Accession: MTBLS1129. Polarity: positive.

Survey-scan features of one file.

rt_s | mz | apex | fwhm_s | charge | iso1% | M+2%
575 | 806.564 | 7.0e3 | 4 | 1 | 55 | -
575 | 367.338 | 6.3e3 | 4 | 1 | 29 | 7
575 | 808.581 | 1.8e4 | 4 | 1 | 43 | -
575 | 754.537 | 3.6e3 | 4 | 1 | 50 | 67
576 | 582.369 | 3.1e3 | 9 | 1 | 22 | -
576 | 220.023 | 6.0e3 | 19 | - | - | -
577 | 248.055 | 3.8e3 | 48 | - | - | -
577 | 559.517 | 3.5e3 | 5 | 1 | 38 | -
577 | 220.026 | 5.5e3 | 4 | - | - | -
578 | 429.373 | 3.0e3 | 4 | 1 | 39 | -
578 | 413.264 | 5.1e3 | 71 | - | - | -
579 | 166.103 | 5.9e3 | 3 | - | - | -
579 | 236.073 | 3.8e3 | 3 | - | - | -
580 | 166.108 | 6.2e3 | 5 | - | - | -
584 | 532.385 | 7.8e3 | 32 | - | - | -
584 | 220.023 | 5.3e3 | 16 | - | - | -
588 | 229.142 | 7.0e3 | 10 | - | - | -
588 | 166.104 | 6.5e3 | 7 | - | - | -
588 | 220.026 | 5.0e3 | 4 | - | - | -
590 | 236.070 | 4.3e3 | 3 | 1 | 17 | -
594 | 229.139 | 7.5e3 | 5 | - | - | -
595 | 236.073 | 4.5e3 | 9 | - | - | -
595 | 229.142 | 7.6e3 | 2 | - | - | -
598 | 229.139 | 7.2e3 | 3 | - | - | -
600 | 332.334 | 1.3e4 | 3 | - | - | -
600 | 316.933 | 5.9e3 | 2 | - | - | -
601 | 808.582 | 4.7e3 | 20 | - | - | -
601 | 220.023 | 5.4e3 | 25 | - | - | -
601 | 137.107 | 4.0e3 | 56 | - | - | -
603 | 761.589 | 3.2e3 | 16 | 1 | 33 | -
603 | 109.076 | 6.2e3 | 145 | - | - | -
604 | 125.085 | 2.1e4 | 146 | - | - | -
604 | 361.233 | 5.5e3 | 43 | - | - | -
604 | 245.099 | 3.0e3 | 48 | - | - | -
605 | 123.091 | 1.3e4 | 145 | - | - | -
606 | 236.073 | 5.0e3 | 20 | 1 | 18 | -
606 | 538.343 | 3.1e3 | 35 | - | - | -
606 | 164.120 | 3.0e3 | 3 | - | - | -
606 | 722.551 | 6.0e3 | 5 | 1 | 43 | 10
607 | 217.104 | 1.2e4 | 52 | - | - | -
